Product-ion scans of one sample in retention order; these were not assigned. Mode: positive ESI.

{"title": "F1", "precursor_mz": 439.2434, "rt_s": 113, "peaks": [[161.1334,2.0],[263.1265,5.3],[305.1751,4.1],[319.1941,100.0],[320.1987,4.0],[337.2052,7.0],[343.1950,5.7],[379.2162,17.3],[439.2468,13.8]]}

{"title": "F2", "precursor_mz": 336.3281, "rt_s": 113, "peaks": [[83.0848,2.0],[89.0610,22.7],[133.0865,9.8],[147.1197,2.1],[151.0967,100.0],[195.0372,4.3],[237.0823,2.6],[301.2882,5.4],[319.2887,40.1]]}

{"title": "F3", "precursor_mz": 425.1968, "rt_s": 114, "peaks": [[85.0302,2.8],[89.0607,24.8],[90.0636,3.5],[90.0794,3.0],[100.1130,3.7],[133.0857,27.3],[134.0881,9.1],[149.0273,6.4],[177.1116,12.5],[178.1144,3.0],[195.0357,3.3],[195.1207,8.3],[239.1494,78.6],[240.1519,64.7],[302.2761,2.7],[305.2106,4.0],[305.2263,6.3],[365.1865,6.4],[407.3162,3.1],[407.3374,8.5],[408.3407,100.0],[425.1996,82.7]]}

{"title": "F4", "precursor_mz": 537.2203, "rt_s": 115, "peaks": [[232.9823,8.6],[281.0616,1.8],[319.1917,3.5],[343.1932,37.6],[343.2745,4.3],[417.1632,1.9],[435.1384,4.0],[477.1273,2.3],[477.1825,85.6],[478.1852,4.2],[495.1901,12.2],[537.2205,100.0]]}

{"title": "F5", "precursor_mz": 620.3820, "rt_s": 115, "peaks": [[426.3568,100.0],[457.1975,2.5],[560.1962,2.9],[560.3048,3.9]]}

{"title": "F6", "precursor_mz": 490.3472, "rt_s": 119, "peaks": [[59.0622,25.3],[100.1119,6.5],[195.0317,3.1],[337.2074,4.0],[430.1909,7.6],[447.2409,6.2],[490.3469,100.0]]}

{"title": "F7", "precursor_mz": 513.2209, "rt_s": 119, "peaks": [[116.9719,0.9],[125.0000,0.6],[146.8735,3.8],[148.8898,2.1],[148.8954,0.7],[184.0724,1.9],[185.0780,0.8],[186.0748,3.0],[195.0370,10.9],[232.9834,21.5],[250.9947,2.6],[319.1926,16.3],[337.2009,1.4],[367.2768,1.1],[367.2953,1.6],[405.2116,0.8],[411.1396,1.5],[461.9353,2.2],[513.2226,100.0]]}

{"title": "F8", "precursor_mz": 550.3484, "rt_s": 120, "peaks": [[119.0860,14.6],[133.0648,3.3],[149.0210,3.3],[175.1134,3.3],[184.0717,43.0],[195.0347,5.9],[196.0384,2.2],[207.0635,5.8],[221.0844,2.4],[237.1651,6.2],[279.1233,3.5],[283.0965,7.3],[309.1382,3.5],[309.1853,2.4],[399.1816,30.1],[413.1982,3.7],[417.1624,2.1],[475.2051,3.5],[477.2014,3.4],[491.2503,2.7],[533.2687,100.0],[550.3518,80.1]]}

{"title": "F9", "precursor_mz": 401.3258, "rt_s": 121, "peaks": [[59.0631,5.6],[60.0851,5.5],[85.0298,69.6],[86.0334,14.4],[97.1042,5.4],[119.0861,7.5],[144.1022,5.6],[240.2389,14.5],[267.1654,29.9],[281.2842,11.9],[289.0686,41.8],[301.1399,7.4],[301.1575,8.5],[309.2740,6.8],[309.2820,5.7],[341.0849,5.6],[341.0949,11.2],[341.1888,14.3],[341.2125,6.0],[342.2728,42.1],[383.2701,4.8],[383.3199,100.0]]}

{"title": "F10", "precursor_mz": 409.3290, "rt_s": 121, "peaks": [[57.0737,6.8],[71.0870,8.7],[151.0752,22.1],[163.0740,15.6],[165.0915,10.0],[168.1770,21.4],[179.1037,11.7],[205.1214,14.0],[219.1384,6.2],[233.1559,8.3],[243.2142,7.5],[247.1702,10.7],[253.2236,9.9],[261.1789,11.6],[265.1750,7.8],[289.2160,13.3],[321.2430,12.2],[349.1882,7.9],[373.3058,8.5],[374.3135,7.4],[392.2876,14.1],[409.3337,100.0]]}

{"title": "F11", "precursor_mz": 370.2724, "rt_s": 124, "peaks": [[59.0648,4.1],[81.0715,5.1],[85.0295,10.1],[93.0692,2.2],[99.9918,1.5],[195.0366,2.1],[243.2073,7.0],[266.2799,4.9],[311.2232,1.3],[335.2988,11.0],[353.2518,4.2],[353.3074,8.5],[353.3280,11.3],[370.2771,100.0]]}

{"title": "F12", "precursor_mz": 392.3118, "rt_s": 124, "peaks": [[98.9937,1.1],[113.0617,4.0],[136.0719,0.6],[149.0244,9.5],[150.0231,6.0],[198.0490,0.8],[233.1794,0.8],[262.1776,27.8],[271.9406,1.8],[276.1847,1.8],[276.1914,7.9],[290.2034,2.8],[302.9015,0.9],[332.9355,2.0],[357.2993,5.1],[357.9692,4.1],[374.2914,1.1],[374.3159,3.2],[375.2914,3.2],[392.3097,100.0]]}

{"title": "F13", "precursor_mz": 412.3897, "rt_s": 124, "peaks": [[59.0629,85.2],[83.0864,2.7],[100.1134,20.5],[148.8896,2.1],[149.0239,6.4],[217.0204,3.9],[218.0212,7.8],[232.9830,9.0],[293.0056,12.0],[294.0278,4.1],[352.0428,10.1],[352.3174,4.5],[354.3304,1.9],[377.2227,2.6],[395.4032,5.4],[412.3892,100.0]]}

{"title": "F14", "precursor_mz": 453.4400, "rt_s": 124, "peaks": [[83.0876,10.3],[85.0301,20.0],[86.0320,8.2],[100.1132,72.1],[240.1520,8.3],[259.0654,13.6],[319.3008,15.9],[336.3246,51.3],[354.3212,8.0],[451.9177,14.7],[453.4396,100.0]]}

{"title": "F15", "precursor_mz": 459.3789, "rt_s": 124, "peaks": [[59.0629,57.8],[371.1765,2.5],[399.1107,5.2],[399.2785,8.6],[402.0781,6.9],[442.3278,5.4],[459.3798,100.0]]}

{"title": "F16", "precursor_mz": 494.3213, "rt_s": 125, "peaks": [[116.9675,10.5],[133.0867,2.4],[134.9752,3.4],[195.0350,100.0],[282.2876,3.9],[300.2885,11.4],[472.2827,3.7]]}

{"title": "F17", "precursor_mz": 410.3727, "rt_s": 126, "peaks": [[59.0631,56.7],[100.1139,1.4],[149.0235,19.4],[167.0316,1.4],[279.1622,1.4],[352.3220,2.2],[375.2597,3.0],[393.2272,2.7],[410.3750,100.0]]}

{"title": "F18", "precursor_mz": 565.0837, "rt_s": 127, "peaks": [[116.9681,2.9],[119.0826,2.1],[159.0187,3.3],[195.0375,27.7],[210.9041,3.8],[268.9485,2.8],[329.0046,16.7],[353.0440,6.4],[371.0561,100.0],[483.2626,3.3],[548.2717,2.6],[565.0901,12.4]]}

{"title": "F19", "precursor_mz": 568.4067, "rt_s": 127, "peaks": [[104.1076,3.9],[184.0724,14.1],[374.3002,3.1],[492.3456,7.1],[510.3543,100.0],[568.4030,11.5]]}

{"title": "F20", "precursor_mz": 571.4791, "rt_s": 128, "peaks": [[89.0601,23.2],[90.0631,4.3],[133.0858,41.7],[134.0897,10.8],[177.1123,22.9],[178.1147,6.8],[221.1361,7.0],[222.1442,5.1],[327.2041,5.8],[328.2075,7.0],[371.2282,95.3],[372.2320,100.0],[512.3533,4.2],[513.3653,10.8],[540.3267,4.5],[554.4335,43.7]]}

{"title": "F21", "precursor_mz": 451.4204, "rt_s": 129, "peaks": [[59.0634,3.3],[83.0881,3.3],[100.1134,38.2],[335.2964,19.7],[352.3205,100.0],[451.4247,51.6]]}

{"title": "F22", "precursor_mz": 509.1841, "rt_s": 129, "peaks": [[104.1107,2.6],[147.0233,1.9],[159.0789,2.7],[175.0164,2.0],[184.0734,2.5],[195.0391,2.7],[205.0441,2.3],[223.0532,18.5],[239.0447,1.9],[241.0626,2.9],[279.1155,4.5],[321.0362,2.0],[335.1783,2.8],[335.1971,2.2],[367.2827,6.9],[368.2874,34.5],[397.0547,7.3],[448.9911,1.8],[453.1244,32.9],[492.2977,2.8],[507.5542,1.7],[509.1831,100.0]]}

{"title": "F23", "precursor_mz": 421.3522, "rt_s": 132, "peaks": [[89.0602,20.2],[133.0855,25.7],[195.1166,4.7],[198.9593,8.7],[214.9549,4.9],[239.1479,100.0],[239.1715,5.2],[240.9791,7.3],[256.9622,5.9],[256.9999,34.1],[275.0105,9.7],[300.9882,4.7],[301.0023,5.8],[326.0404,15.7],[338.9654,17.6],[338.9802,9.9],[363.3477,8.3],[368.3394,4.2],[386.3492,15.1],[404.3474,5.4],[404.3633,6.4],[421.3472,94.9]]}

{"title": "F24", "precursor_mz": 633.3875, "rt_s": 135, "peaks": [[100.1122,4.6],[101.1164,1.9],[103.0864,1.1],[119.0850,4.3],[120.0876,2.1],[237.1635,1.3],[377.1978,5.6],[439.2075,1.0],[453.1858,1.6],[511.2170,1.1],[531.2698,3.1],[532.2811,1.6],[533.2717,3.1],[533.2909,1.6],[533.3383,1.1],[534.2875,13.4],[573.2687,1.1],[573.4122,39.7],[591.4267,4.2],[616.1771,1.7],[631.3566,1.0],[633.3898,100.0]]}

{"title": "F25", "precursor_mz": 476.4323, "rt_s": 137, "peaks": [[98.9767,3.0],[100.1135,17.9],[174.1486,2.8],[292.2871,4.5],[295.1938,52.7],[296.1972,100.0],[313.2090,5.0],[314.2102,7.5],[354.2231,3.6],[355.2112,6.6],[355.2271,8.7],[356.2191,37.3],[356.2581,3.4],[363.1687,2.3],[374.2215,5.4],[377.3238,4.4],[416.2392,7.5],[416.2675,2.2],[420.2337,2.9],[459.2751,4.1],[476.4343,57.2]]}

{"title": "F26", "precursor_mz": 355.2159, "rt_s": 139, "peaks": [[295.1935,100.0],[296.2000,2.2],[313.2056,12.2],[355.2187,10.2]]}

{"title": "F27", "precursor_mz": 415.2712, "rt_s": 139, "peaks": [[295.1945,100.0],[313.2052,10.5],[355.2182,23.0],[373.2321,2.5]]}

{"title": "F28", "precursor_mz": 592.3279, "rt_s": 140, "peaks": [[59.0626,49.6],[60.0624,2.7],[60.0696,4.2],[184.0691,3.9],[195.0298,5.4],[264.1301,2.8],[295.1952,100.0],[313.2068,15.5],[355.2924,3.3],[356.2875,20.0],[441.2027,16.1],[473.2654,24.3],[530.2452,8.9],[532.2605,14.2],[532.2987,5.3],[532.3361,6.7],[532.3755,5.3],[534.3582,5.3],[551.4340,99.9],[557.2885,2.7],[569.4448,5.5],[590.4620,2.8]]}

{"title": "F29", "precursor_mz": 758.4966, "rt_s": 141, "peaks": [[184.0738,5.3],[281.0469,4.0],[341.0274,2.4],[355.0725,3.5],[401.2014,2.1],[415.0390,2.4],[429.0899,5.1],[441.2049,58.3],[459.2214,10.0],[502.2597,100.0],[503.1058,5.6],[698.3152,3.3],[698.4199,3.5],[758.4960,67.0]]}

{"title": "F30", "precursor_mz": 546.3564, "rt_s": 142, "peaks": [[86.0999,0.7],[100.1122,1.1],[116.9662,2.7],[127.1464,0.5],[134.9779,0.5],[146.9799,5.2],[195.0356,15.4],[195.0565,0.6],[285.2841,0.6],[291.2386,1.2],[341.3084,13.0],[403.2287,0.9],[426.9993,1.4],[449.3885,0.7],[466.4208,0.7],[487.0349,0.8],[487.2776,25.7],[505.1975,2.1],[529.2778,0.8],[529.3632,0.8],[529.4070,2.4],[546.3535,100.0]]}

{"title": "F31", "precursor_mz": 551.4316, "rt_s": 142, "peaks": [[119.0859,30.1],[120.0896,15.3],[133.0632,6.0],[134.0674,3.6],[135.0801,3.6],[237.1643,10.8],[238.1680,9.7],[280.1236,5.5],[295.1945,37.1],[309.1350,6.1],[310.1335,6.9],[313.1984,3.9],[357.2875,3.8],[413.1940,3.3],[414.2000,6.5],[431.1215,4.9],[464.3179,4.9],[491.1637,5.8],[491.2232,7.5],[533.2946,3.6],[534.2896,100.0],[551.4366,20.2]]}

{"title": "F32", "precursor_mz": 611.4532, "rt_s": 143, "peaks": [[254.0872,5.8],[281.1756,8.6],[295.1945,100.0],[299.1890,3.3],[311.2601,3.6],[313.2026,12.5],[355.0637,5.2],[355.2132,16.8],[356.0619,3.9],[356.0802,3.7],[417.2191,9.6],[453.1831,7.5],[489.2223,3.6],[490.2420,6.5],[491.2242,15.1],[551.1262,15.4],[551.1825,3.2],[551.2177,5.5],[551.2527,3.2],[551.4323,94.0],[569.4418,4.4],[611.4496,47.2]]}

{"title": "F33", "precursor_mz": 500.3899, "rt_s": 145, "peaks": [[195.0382,20.0],[217.0198,5.3],[271.1526,44.2],[271.1711,35.3],[295.2177,12.3],[374.9746,58.9],[397.3015,64.2],[483.3680,70.8],[500.3970,100.0]]}

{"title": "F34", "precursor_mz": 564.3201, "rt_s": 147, "peaks": [[100.1111,9.3],[119.0881,6.1],[195.0320,16.9],[220.1220,19.6],[223.1504,17.0],[235.1472,92.8],[237.1637,18.3],[237.1780,3.7],[281.1052,4.9],[331.1453,100.0],[459.2234,6.2],[460.2032,9.9],[465.2144,55.4],[503.2722,6.5],[504.1770,4.3],[504.2742,3.3],[504.3005,25.8],[505.2640,5.4],[529.8844,8.4],[533.2848,6.7],[547.3330,17.8],[547.3663,10.2]]}

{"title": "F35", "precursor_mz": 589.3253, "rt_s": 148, "peaks": [[59.0627,13.4],[119.0869,0.7],[195.0333,1.0],[306.2520,0.7],[307.2482,0.7],[459.3028,2.4],[485.2561,0.9],[529.2219,0.8],[531.2855,1.8],[571.3602,2.6],[587.5686,0.9],[589.3237,100.0]]}

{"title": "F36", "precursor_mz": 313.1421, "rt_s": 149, "peaks": [[57.0735,3.3],[59.0671,8.3],[65.0426,7.0],[91.0556,81.3],[149.0224,100.0],[205.0903,48.3],[295.2103,12.4],[296.2211,2.5]]}

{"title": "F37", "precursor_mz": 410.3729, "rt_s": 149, "peaks": [[59.0628,27.2],[71.0876,7.9],[100.1141,2.8],[113.1346,6.8],[115.0779,6.8],[149.0240,100.0],[155.1125,2.7],[167.0340,12.4],[217.0158,2.4],[261.1467,11.0],[279.1579,4.0],[310.2670,2.8],[321.2094,5.0],[322.3169,3.6],[328.2413,2.2],[336.1861,7.3],[392.2125,3.2],[393.2271,22.0],[393.3217,6.4],[393.3411,2.4],[410.3762,63.4]]}

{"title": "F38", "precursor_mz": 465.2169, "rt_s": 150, "peaks": [[119.0853,4.5],[131.0903,5.7],[195.0405,4.9],[220.1245,31.2],[221.1349,4.5],[223.1497,16.1],[225.0665,7.7],[235.1479,70.2],[237.1638,15.1],[281.1085,5.0],[281.1305,4.2],[293.3019,17.1],[311.3107,24.1],[331.1439,100.0],[361.2011,27.0],[391.2831,8.9],[405.2180,14.2],[407.2430,4.0],[423.1656,4.1],[447.3062,23.7],[448.1282,4.2],[465.2174,7.2]]}

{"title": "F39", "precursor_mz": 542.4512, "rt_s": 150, "peaks": [[89.0604,4.0],[90.0634,1.3],[133.0858,5.3],[134.0895,3.1],[135.0929,1.1],[177.1134,2.8],[178.1145,2.4],[179.1173,0.7],[221.1389,1.2],[222.1431,0.8],[241.1548,1.0],[285.1836,1.8],[321.2103,1.4],[327.1556,0.7],[327.2003,8.7],[328.2041,16.2],[328.2317,1.0],[329.2076,16.9],[438.1865,0.6],[482.1788,0.8],[525.4222,8.3],[542.4503,100.0]]}

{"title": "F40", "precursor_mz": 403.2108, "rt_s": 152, "peaks": [[124.1314,1.6],[209.0748,0.5],[321.2100,14.3],[343.2009,11.7],[343.2127,3.0],[356.2909,2.0],[361.1866,2.7],[386.3413,2.1],[403.2144,100.0]]}

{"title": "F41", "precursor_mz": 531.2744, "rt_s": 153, "peaks": [[117.0670,0.9],[119.0853,37.7],[133.0648,3.7],[171.1166,2.1],[235.1440,2.5],[307.1193,1.4],[337.2306,2.2],[397.1962,6.4],[411.1900,1.6],[428.2819,3.3],[472.3057,38.3],[531.2775,100.0]]}

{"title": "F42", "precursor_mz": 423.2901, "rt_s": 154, "peaks": [[57.0694,3.8],[149.0280,10.4],[184.0754,5.6],[195.0336,2.6],[239.2391,5.3],[240.1000,4.3],[282.1625,19.9],[313.2769,4.5],[314.2793,20.4],[321.2120,20.1],[321.2263,8.3],[322.2141,100.0],[323.1205,2.5],[323.2206,5.0],[339.2239,5.5],[340.2250,14.9],[382.2325,3.6],[382.2532,3.6],[388.3137,54.3],[403.2008,3.7],[406.3218,13.5],[423.2935,8.9]]}

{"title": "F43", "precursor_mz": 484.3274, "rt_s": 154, "peaks": [[62.0605,0.9],[85.1029,1.2],[157.0353,1.3],[216.0615,0.8],[284.1735,0.9],[305.2316,2.7],[310.3055,1.8],[311.3199,2.3],[312.3165,3.5],[322.2122,1.4],[332.1540,1.9],[341.3050,17.0],[342.3141,10.6],[343.3098,37.5],[364.2710,2.7],[382.2706,2.0],[423.2776,1.6],[423.2924,1.6],[424.2788,3.8],[466.3241,17.9],[484.3309,100.0]]}

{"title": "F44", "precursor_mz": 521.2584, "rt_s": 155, "peaks": [[195.0331,25.2],[195.0517,4.6],[196.9568,6.9],[217.0205,32.1],[238.9980,100.0],[321.2035,7.8],[327.2271,35.1],[460.2196,23.5],[461.2317,16.4],[521.2648,95.9]]}

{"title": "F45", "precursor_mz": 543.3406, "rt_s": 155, "peaks": [[104.1084,8.6],[124.9982,1.2],[133.0817,1.7],[178.1183,2.9],[184.0737,12.3],[195.0370,5.1],[217.0185,12.3],[238.9969,2.2],[321.2060,5.2],[328.2047,5.3],[329.2141,1.3],[341.3023,1.3],[379.2784,1.4],[439.1929,3.0],[459.2165,1.6],[463.2234,14.1],[483.2086,14.4],[506.3478,9.0],[506.3709,6.5],[513.8281,1.6],[543.3470,100.0]]}

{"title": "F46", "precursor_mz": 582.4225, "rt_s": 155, "peaks": [[104.1076,2.9],[184.0736,10.6],[300.2915,4.3],[483.3345,2.6],[506.3595,5.4],[520.2679,2.5],[524.3698,100.0],[582.4279,13.0]]}

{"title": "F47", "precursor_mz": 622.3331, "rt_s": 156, "peaks": [[104.1072,4.1],[162.9454,2.3],[184.0765,4.1],[341.3028,2.2],[428.3726,82.1],[428.4125,1.9],[438.1878,2.5],[459.2165,3.6],[503.2401,3.1],[506.2918,13.2],[546.3573,2.1],[562.1998,4.3],[562.2615,2.9],[562.2983,5.4],[562.3367,4.0],[563.3206,3.2],[622.3378,100.0]]}

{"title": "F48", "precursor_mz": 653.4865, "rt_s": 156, "peaks": [[184.0818,3.1],[322.2173,8.3],[371.2261,100.0],[593.4678,3.7],[636.3824,3.9],[653.4930,20.6]]}

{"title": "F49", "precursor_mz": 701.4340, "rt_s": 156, "peaks": [[184.0747,1.6],[195.0419,1.6],[371.2270,4.5],[419.1475,2.4],[419.1922,1.6],[537.2239,10.3],[581.1617,3.7],[641.2755,3.9],[659.2635,2.0],[659.3179,8.9],[660.2913,63.8],[701.4274,100.0]]}

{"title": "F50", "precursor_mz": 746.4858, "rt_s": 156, "peaks": [[184.0758,5.9],[219.1772,5.0],[389.0679,6.7],[399.2233,15.8],[403.2206,9.1],[404.2103,11.3],[415.1710,4.6],[415.2155,6.9],[451.2743,9.6],[471.2481,22.0],[487.1927,5.0],[505.1968,7.6],[505.2171,7.6],[543.2574,13.2],[561.2730,17.4],[599.3116,41.5],[617.3298,49.7],[626.4818,11.3],[686.4610,8.9],[702.4636,5.8],[702.4870,3.0],[746.4899,100.0]]}

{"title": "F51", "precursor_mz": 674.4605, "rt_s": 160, "peaks": [[163.1110,2.1],[219.1730,2.1],[267.1228,27.6],[323.1844,42.2],[379.2477,4.0],[415.1731,22.4],[433.1837,28.2],[471.2359,23.0],[489.2463,34.3],[527.2984,44.7],[545.3079,70.1],[583.3621,9.2],[601.3710,31.9],[639.4238,7.9],[657.4322,17.4],[674.4589,100.0]]}

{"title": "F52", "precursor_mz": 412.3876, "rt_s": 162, "peaks": [[59.0625,80.9],[100.1132,11.6],[133.0656,2.7],[218.0234,10.1],[232.9837,11.7],[293.0035,10.8],[324.3336,5.6],[352.3162,3.7],[353.2705,10.3],[395.3975,3.1],[412.3887,100.0]]}

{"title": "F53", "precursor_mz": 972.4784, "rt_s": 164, "peaks": [[525.1811,2.2],[581.2419,16.3],[637.3056,100.0],[638.3093,2.1],[654.3308,22.0],[972.4798,13.7]]}

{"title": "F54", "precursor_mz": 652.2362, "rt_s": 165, "peaks": [[370.2252,6.7],[413.3249,3.5],[426.1831,10.7],[438.1947,3.6],[532.2034,8.0],[635.2888,100.0],[635.3159,13.1],[635.3976,4.4]]}

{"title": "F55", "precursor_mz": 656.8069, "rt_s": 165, "peaks": [[337.0261,2.4],[338.0262,2.1],[339.0314,2.0],[526.1854,5.7],[527.1864,8.9],[581.2398,6.5],[582.2463,10.1],[583.2469,46.8],[637.3023,16.3],[639.3096,100.0],[640.3161,8.9],[654.3259,2.3],[656.8099,3.8]]}

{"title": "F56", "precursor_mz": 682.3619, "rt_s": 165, "peaks": [[184.0738,1.2],[185.0795,0.5],[232.1516,0.6],[314.2932,1.3],[315.2810,0.6],[333.2877,1.2],[337.0245,1.8],[350.3128,0.9],[350.7571,2.2],[351.2635,0.9],[351.3094,0.7],[351.7575,0.8],[387.2406,1.5],[489.2144,0.6],[516.4041,0.7],[516.8996,1.8],[525.1639,1.9],[525.2020,0.6],[581.2415,11.6],[637.3083,21.0],[680.1481,1.4],[682.3613,100.0]]}

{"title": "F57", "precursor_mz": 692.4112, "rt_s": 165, "peaks": [[119.0850,5.8],[119.0942,8.2],[217.1194,3.7],[295.1206,10.0],[362.2710,3.2],[541.3063,9.7],[563.2632,22.8],[577.5160,55.7],[674.3340,2.2],[675.3826,100.0],[675.4113,32.5],[692.4185,82.1]]}

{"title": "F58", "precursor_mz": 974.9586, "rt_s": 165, "peaks": [[525.1727,3.5],[525.1924,2.3],[581.2416,19.4],[637.3041,100.0],[638.3002,12.4],[639.2988,3.0],[639.3237,4.3],[640.3134,2.7],[643.3105,2.7],[644.3170,5.1],[654.3323,15.2],[655.3277,3.9],[659.2849,72.4],[966.4558,2.4],[974.9572,42.0]]}

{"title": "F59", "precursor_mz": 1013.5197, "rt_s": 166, "peaks": [[100.1122,2.6],[353.2644,14.6],[353.2926,2.1],[376.3152,6.6],[377.3206,7.5],[525.1747,2.8],[581.2390,15.1],[637.3007,100.0],[638.3066,5.5],[654.3255,13.3],[659.2829,15.9],[683.3636,4.0],[683.5370,8.0],[736.4070,69.9],[737.4233,2.2],[821.9223,3.9],[1013.5167,24.5]]}

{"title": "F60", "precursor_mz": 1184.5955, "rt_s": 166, "peaks": [[119.0859,2.8],[307.1198,2.4],[397.1964,4.0],[411.1779,2.3],[531.2735,100.0],[548.3032,10.0],[637.3030,9.9],[654.3326,2.1],[659.2809,2.3],[853.3081,3.2],[854.3198,7.1],[1184.5992,43.9]]}

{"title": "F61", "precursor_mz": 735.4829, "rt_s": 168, "peaks": [[184.0828,0.7],[295.1950,26.0],[313.2020,3.2],[353.2652,2.5],[369.2321,13.1],[371.0614,0.7],[387.2400,12.9],[405.2090,7.3],[405.2428,0.9],[405.3107,0.8],[461.2872,2.0],[551.4380,0.8],[607.4545,16.4],[625.4702,25.9],[662.4400,0.7],[699.5082,34.3],[735.4848,100.0]]}

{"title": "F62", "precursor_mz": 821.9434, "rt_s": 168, "peaks": [[353.2702,2.7],[490.1929,3.1],[515.8954,3.0],[581.2221,4.0],[581.2455,14.2],[637.3036,85.1],[639.3121,2.0],[648.3080,2.9],[654.3331,18.1],[656.8130,22.9],[659.2872,100.0],[659.3435,2.1],[762.5245,8.1],[821.9493,3.2]]}

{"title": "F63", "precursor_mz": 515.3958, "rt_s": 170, "peaks": [[131.0009,5.0],[223.0460,6.3],[231.1431,8.0],[295.1956,34.0],[313.2640,2.1],[350.2597,100.0],[387.2395,18.9],[515.3963,69.6]]}

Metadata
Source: Mus musculus
Material: sciatic nerve
Method: QTOF positive mode
Treatment: high-fat diet (54% kcal lard)
Strain: BTBR
Time: 36 weeks of age
Genotype: ob/+ heterozygote
Project: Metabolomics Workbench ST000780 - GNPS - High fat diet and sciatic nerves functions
